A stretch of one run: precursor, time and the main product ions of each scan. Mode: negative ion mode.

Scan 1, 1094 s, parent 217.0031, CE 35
           m/z    intensidade
      174.9920            182
      169.1539             57
       59.0135           1000
       58.9694             56

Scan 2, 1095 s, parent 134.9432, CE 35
           m/z    intensidade
      118.6909            407
       72.6242            409
       71.6590            386
       69.2642            390
       59.0134           1000
       55.2913            376
       50.2344            390

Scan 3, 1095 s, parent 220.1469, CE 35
           m/z    intensidade
      220.1463           1000
      205.1232            453
      117.0604            245
       50.0390            221

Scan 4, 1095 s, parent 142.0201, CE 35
           m/z    intensidade
      110.9972             60
       60.0167            221
       59.0135           1000
       56.9691             62

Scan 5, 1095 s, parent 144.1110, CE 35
           m/z    intensidade
      142.1615            653
      115.0905            708
       71.8891            818
       61.9879            755
       59.0135           1000

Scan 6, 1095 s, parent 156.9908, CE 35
           m/z    intensidade
       59.0135           1000

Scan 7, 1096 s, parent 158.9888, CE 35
           m/z    intensidade
       61.0176             64
       60.0166             25
       59.0135           1000

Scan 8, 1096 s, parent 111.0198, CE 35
           m/z    intensidade
      111.0194           1000
       84.6498            468
       69.1887            380
       67.8694            400
       66.9637            339
       59.3926            423

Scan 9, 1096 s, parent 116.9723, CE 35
           m/z    intensidade
       86.1079            381
       73.0290            706
       59.0133           1000
       50.0654            350

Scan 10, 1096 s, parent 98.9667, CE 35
           m/z    intensidade
       88.9132            317
       82.0565            365
       63.9940            414
       60.9926           1000
       59.0135            597
       57.9632            307

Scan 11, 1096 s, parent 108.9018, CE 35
           m/z    intensidade
       99.6162            793
       94.5367           1000
       94.3199            978
       88.5712            859
       74.2741            723
       60.8129            874
       55.7543            830
       54.5716            785

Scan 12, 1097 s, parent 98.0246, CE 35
           m/z    intensidade
       91.0738            845
       89.8053            778
       78.4579            854
       68.4956            772
       62.4393           1000
       60.9927            936

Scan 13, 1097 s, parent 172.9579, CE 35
           m/z    intensidade
      154.9468           1000
      117.6198            321
       60.5867            356
       57.0669            308
       56.9765            315
       56.8332            309
       55.5906            330
       55.5196            337
       51.2733            378

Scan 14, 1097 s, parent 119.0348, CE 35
           m/z    intensidade
       59.0135           1000

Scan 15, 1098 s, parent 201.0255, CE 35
           m/z    intensidade
      175.0818             87
      118.0387             90
       59.0135           1000

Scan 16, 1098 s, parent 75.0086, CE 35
           m/z    intensidade
       75.0082           1000
       68.4245            334

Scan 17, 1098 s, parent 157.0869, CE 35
           m/z    intensidade
       59.0135           1000

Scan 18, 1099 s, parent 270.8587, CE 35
           m/z    intensidade
      241.9216            836
      197.8530            923
      185.9711            958
      112.1203            842
       63.9336            866
       59.0135           1000
       54.0019            792

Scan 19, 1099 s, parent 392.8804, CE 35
           m/z    intensidade
      185.9304            201
      109.9385            227
       92.9118            259
       82.1118            206
       59.0134           1000

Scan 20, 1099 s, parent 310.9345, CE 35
           m/z    intensidade
      297.7439            354
      260.8840            417
      237.9252            377
      149.9970            441
      149.9908            466
      148.8824            337
       68.9320            342
       59.0134           1000

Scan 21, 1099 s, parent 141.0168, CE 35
           m/z    intensidade
       59.0135           1000

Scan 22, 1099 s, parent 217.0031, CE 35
           m/z    intensidade
      217.0023             99
      174.9924            274
      148.9486             59
       71.9565             61
       59.0135           1000

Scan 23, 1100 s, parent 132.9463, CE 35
           m/z    intensidade
      122.6721            171
      101.7971            176
      100.4531            187
       91.8853            160
       68.6924            195
       59.8901            197
       59.0135           1000
       58.6094            171
       55.1749            200

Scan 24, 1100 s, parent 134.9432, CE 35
           m/z    intensidade
      117.1444            908
      110.9766            844
      107.0495            762
       61.0736            564
       59.0135           1000

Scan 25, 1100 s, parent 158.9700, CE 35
           m/z    intensidade
       61.0176             59
       60.0168             33
       59.0135           1000

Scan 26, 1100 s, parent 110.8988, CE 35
           m/z    intensidade
       87.0613           1000
       65.8666            928

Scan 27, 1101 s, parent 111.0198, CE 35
           m/z    intensidade
      111.0194           1000
       83.3969            754
       74.0351            786
       52.6027            708

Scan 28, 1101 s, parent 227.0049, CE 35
           m/z    intensidade
      166.9831            212
      148.9725             70
       59.0135           1000
       54.9871             39

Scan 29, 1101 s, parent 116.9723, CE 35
           m/z    intensidade
      114.8616            273
       99.9253            329
       76.9189            286
       73.0290           1000
       59.0134            862

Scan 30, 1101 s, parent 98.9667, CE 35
           m/z    intensidade
       87.4205            427
       72.7958            365
       60.9927           1000
       59.0134            710
       53.2971            369
       51.2127            361

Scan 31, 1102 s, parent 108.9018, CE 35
           m/z    intensidade
       67.0978            974
       56.5050           1000
       56.1078            968
       55.7136            907
       55.5878            906

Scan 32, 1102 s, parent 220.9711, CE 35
           m/z    intensidade
      214.9457            548
      166.9836            792
      120.0819            565
       59.0135           1000

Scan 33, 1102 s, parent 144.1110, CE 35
           m/z    intensidade
      114.0212            627
       99.9480            690
       63.8899            699
       61.9880           1000

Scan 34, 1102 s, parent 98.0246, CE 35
           m/z    intensidade
       95.5644            964
       78.1327            853
       77.9491            948
       76.5707           1000
       57.1345            751
       53.6446            813
       53.0215            912

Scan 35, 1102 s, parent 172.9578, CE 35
           m/z    intensidade
      154.9469           1000
       90.0439            275
       88.9896            273
       58.9378            258
       55.0554            275

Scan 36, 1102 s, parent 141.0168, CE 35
           m/z    intensidade
       59.0135           1000

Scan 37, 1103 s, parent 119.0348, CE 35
           m/z    intensidade
       59.0135           1000

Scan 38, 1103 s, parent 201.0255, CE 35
           m/z    intensidade
      145.0995             89
      133.0916             93
       69.0430             81
       59.0135           1000

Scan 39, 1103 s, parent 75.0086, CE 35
           m/z    intensidade
       75.0082           1000
       71.4476            392
       68.4770            382
       67.4664            440
       61.5278            422
       59.9784            427
       58.0971            379
       56.9135            415
       55.5515            369
       54.0879            417

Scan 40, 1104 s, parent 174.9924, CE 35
           m/z    intensidade
      132.9812            260
       92.9273            157
       59.0135           1000
       50.0764            182

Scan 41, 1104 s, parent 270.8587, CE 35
           m/z    intensidade
      214.8625            781
      167.0683            726
      152.1337            712
      124.8674            616
       86.9081            693
       68.0797            668
       59.0134           1000

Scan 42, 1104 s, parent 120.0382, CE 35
           m/z    intensidade
       60.0168            133
       59.0135           1000

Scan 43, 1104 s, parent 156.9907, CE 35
           m/z    intensidade
       59.0135           1000

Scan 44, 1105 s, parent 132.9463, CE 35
           m/z    intensidade
       96.1634            174
       79.2153            155
       77.5550            152
       59.0134           1000

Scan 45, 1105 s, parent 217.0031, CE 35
           m/z    intensidade
      202.0657             65
      174.9922            311
       59.0151            132
       59.0135           1000

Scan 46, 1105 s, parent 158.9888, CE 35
           m/z    intensidade
       61.0175             57
       60.0167             34
       59.0135           1000

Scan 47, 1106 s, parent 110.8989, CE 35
           m/z    intensidade
       96.7690            873
       91.7931            874
       78.7546            838
       75.8516            752
       71.5073            859
       69.2007            818
       64.1312            853
       63.7072            781
       60.6361           1000
       51.2186            897

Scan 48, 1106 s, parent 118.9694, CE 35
           m/z    intensidade
       59.0135           1000

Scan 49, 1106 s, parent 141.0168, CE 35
           m/z    intensidade
       59.0135           1000

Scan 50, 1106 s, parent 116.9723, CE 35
           m/z    intensidade
       99.9256            825
       73.0291            710
       70.0997            632
       59.0134           1000

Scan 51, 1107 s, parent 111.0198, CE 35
           m/z    intensidade
      111.0194           1000
       97.8302            579
       89.5260            584
       89.3718            589
       88.5965            553
       85.6650            542
       67.5778            639
       63.4040            507
       53.6648            486
       51.0573            486

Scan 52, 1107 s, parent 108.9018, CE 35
           m/z    intensidade
      104.9555            904
      103.2687            911
       87.5751            880
       70.2623            941
       66.1409           1000
       61.3732            905
       57.5206            972
       53.3634            872
       52.5964            993
       50.1211            780

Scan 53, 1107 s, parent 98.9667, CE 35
           m/z    intensidade
       73.0389            235
       61.8964            290
       60.9926            841
       59.0134           1000

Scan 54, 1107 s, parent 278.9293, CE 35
           m/z    intensidade
      256.8945            165
      251.0689            235
      245.8482            197
      185.9035            210
      141.0164            260
      118.9517            186
       99.9842            206
       88.9979            213
       59.0135           1000
       57.9919            173

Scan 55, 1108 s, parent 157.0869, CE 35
           m/z    intensidade
       59.0135           1000

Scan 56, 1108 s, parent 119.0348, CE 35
           m/z    intensidade
       59.0135           1000

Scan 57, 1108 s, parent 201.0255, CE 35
           m/z    intensidade
      201.0249            109
      186.8223             91
      152.0252             91
      149.1918             95
      132.0944             87
      110.0364             87
       98.9111            102
       69.0403             89
       62.9145             85
       59.0135           1000

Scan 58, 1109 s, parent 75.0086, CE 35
           m/z    intensidade
       75.0082           1000
       69.7228            382
       62.0595            310
       55.8401            319

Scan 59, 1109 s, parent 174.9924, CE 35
           m/z    intensidade
      149.6108            161
      146.6310            170
      141.0861            148
      113.1990            164
       93.6118            185
       59.0135           1000
       52.2196            155
       51.6815            156

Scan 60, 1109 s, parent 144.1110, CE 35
           m/z    intensidade
      125.9719            646
      120.0746            668
       61.9879           1000
       59.0134            662
       56.0437            842
       52.0337            633

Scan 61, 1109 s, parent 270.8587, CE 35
           m/z    intensidade
      258.5795            976
      190.0597            816
      108.6394            989
       88.7717            963
       73.0431           1000
       62.9938            950
       62.4418            846
       58.7784            892
       55.1829            969

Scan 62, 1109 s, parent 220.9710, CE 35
           m/z    intensidade
      150.0050            597
      149.9803            685
      122.9099            604
       59.0134           1000

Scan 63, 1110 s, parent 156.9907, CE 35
           m/z    intensidade
       59.0135           1000

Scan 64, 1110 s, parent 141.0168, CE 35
           m/z    intensidade
       59.0135           1000

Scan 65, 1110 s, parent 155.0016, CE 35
           m/z    intensidade
       76.9695             21
       59.0135           1000

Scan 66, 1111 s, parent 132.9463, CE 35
           m/z    intensidade
      103.9107            152
       75.9711            145
       72.0717            150
       59.0135           1000
       55.8979            141

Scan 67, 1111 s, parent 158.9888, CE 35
           m/z    intensidade
       61.0176             53
       60.0167             25
       59.0135           1000

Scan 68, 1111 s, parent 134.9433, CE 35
           m/z    intensidade
      124.0443            545
      111.9140            492
       88.1220            529
       59.0135           1000

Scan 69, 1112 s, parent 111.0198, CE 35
           m/z    intensidade
      111.0196           1000
       87.8669            448
       75.0814            441
       62.9482            467

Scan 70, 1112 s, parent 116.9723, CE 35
           m/z    intensidade
       99.9256            388
       84.1111            334
       73.0289            696
       59.0133           1000

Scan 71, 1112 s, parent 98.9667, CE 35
           m/z    intensidade
       74.8990            229
       69.9866            263
       60.9926           1000
       60.9301            287
       59.0134            524

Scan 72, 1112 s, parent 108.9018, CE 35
           m/z    intensidade
       96.5201            762
       87.5813            761
       81.3481            846
       77.8356            873
       63.4188            921
       53.2824           1000

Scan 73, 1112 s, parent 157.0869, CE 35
           m/z    intensidade
       59.0135           1000

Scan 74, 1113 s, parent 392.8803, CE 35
           m/z    intensidade
      376.9726            288
      333.3277            397
      291.1595            288
      236.7377            275
      168.1981            296
      156.9905            514
      150.0133            313
      126.9672            267
      111.9045            307
       59.0133           1000

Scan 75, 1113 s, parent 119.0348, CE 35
           m/z    intensidade
       59.0135           1000

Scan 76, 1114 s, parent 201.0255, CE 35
           m/z    intensidade
      145.3847            104
      138.2101            100
       92.2669            110
       74.5864             89
       60.8288            108
       59.0135           1000
       56.3169             89

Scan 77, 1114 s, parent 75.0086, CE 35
           m/z    intensidade
       75.0082           1000
       69.3526            406
       69.3424            406
       63.4374            417
       62.0147            430
       57.8729            369

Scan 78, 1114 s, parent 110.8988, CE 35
           m/z    intensidade
       99.5876            928
       85.3774            813
       83.4050            958
       81.7467            789
       78.7474            861
       78.3214            931
       58.8325           1000
       57.4710            791
       53.8509            805
       50.2112            913

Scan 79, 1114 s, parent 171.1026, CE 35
           m/z    intensidade
       66.9313           1000

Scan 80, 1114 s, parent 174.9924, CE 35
           m/z    intensidade
      154.8763            212
      147.2897            210
      139.1173            214
      121.7664            219
      119.4154            220
      116.1603            264
       75.5246            223
       69.1821            228
       59.0135           1000

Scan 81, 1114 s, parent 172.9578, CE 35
           m/z    intensidade
      159.5897            270
      154.9469           1000
      105.7032            328
       88.2755            304
       80.0630            307
       66.1457            319
       65.1355            305
       63.3929            252
       53.3385            310

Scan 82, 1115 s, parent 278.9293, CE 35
           m/z    intensidade
      180.7900            180
      145.9111            179
      141.0164            299
      110.9091            184
       67.9358            172
       59.0136           1000

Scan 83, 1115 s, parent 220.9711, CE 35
           m/z    intensidade
      205.1220            383
      149.9969            370
      105.1191            292
       59.0133           1000

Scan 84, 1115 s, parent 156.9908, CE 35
           m/z    intensidade
       59.0135           1000

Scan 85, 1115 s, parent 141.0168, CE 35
           m/z    intensidade
       59.0135           1000

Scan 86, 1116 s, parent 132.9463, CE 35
           m/z    intensidade
      117.8589            187
       97.8723            173
       84.0680            157
       78.9783            188
       73.9765            190
       59.0135           1000
       51.0620            176

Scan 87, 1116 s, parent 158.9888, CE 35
           m/z    intensidade
       61.0176             60
       60.0168             26
       59.0135           1000

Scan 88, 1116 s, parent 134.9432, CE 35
           m/z    intensidade
      112.0462            359
       59.0133           1000

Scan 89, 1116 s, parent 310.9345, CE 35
           m/z    intensidade
      215.7493            344
      202.7637            299
       59.0134           1000

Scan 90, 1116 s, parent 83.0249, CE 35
           m/z    intensidade
       83.0246           1000
       71.9100            503
       70.0733            483
       69.6972            407
       68.4974            398
       62.3099            471
       61.4266            408
       59.8540            572
       51.2522            407

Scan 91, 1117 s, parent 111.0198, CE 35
           m/z    intensidade
      111.0194           1000
       97.0168            505
       92.3365            530
       90.2879            563
       90.0033            599
       74.6538            490
       67.8405            594
       57.4653            512

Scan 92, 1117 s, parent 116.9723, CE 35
           m/z    intensidade
       75.0084            508
       73.0290            936
       59.0135           1000
       55.9051            344

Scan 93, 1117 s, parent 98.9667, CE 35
           m/z    intensidade
       69.2509            266
       60.9926           1000
       60.5815            217
       59.0133            307
       51.1042            259

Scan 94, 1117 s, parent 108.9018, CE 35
           m/z    intensidade
      106.5076            826
       77.9728           1000
       69.8949            825
       67.5212            883
       63.3512            929
       60.8627            832
       59.9458            786
       51.0979            788

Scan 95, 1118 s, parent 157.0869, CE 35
           m/z    intensidade
       59.0135           1000

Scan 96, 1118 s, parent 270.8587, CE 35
           m/z    intensidade
      233.1843            949
      156.1022            933
      150.0130           1000
      115.8754            954

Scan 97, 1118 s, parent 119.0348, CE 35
           m/z    intensidade
       59.0135           1000

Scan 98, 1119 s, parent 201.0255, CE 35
           m/z    intensidade
      174.0593            107
       74.0463            114
       64.9904            109
       59.0135           1000
       57.9369             92

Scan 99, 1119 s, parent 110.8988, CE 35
           m/z    intensidade
       95.9819            715
       95.3422            680
       90.8291            836
       81.8389            716
       76.4505            782
       75.3159            695
       67.8254           1000
       56.0995            709
       51.8390            716

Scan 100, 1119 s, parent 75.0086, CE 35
           m/z    intensidade
       75.0084           1000
       55.0102            458
       52.1028            523

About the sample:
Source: Vibrio cholerae
MS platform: Thermo Fusion Orbitrap
Method: hilic neg
Material: bacterial cells
Strain: N16961 background
This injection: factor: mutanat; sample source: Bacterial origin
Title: (p)ppGpp and DksA play crucial role in reducing the efficacy of -lactam antibiotics by modulating bacterial membrane permeability
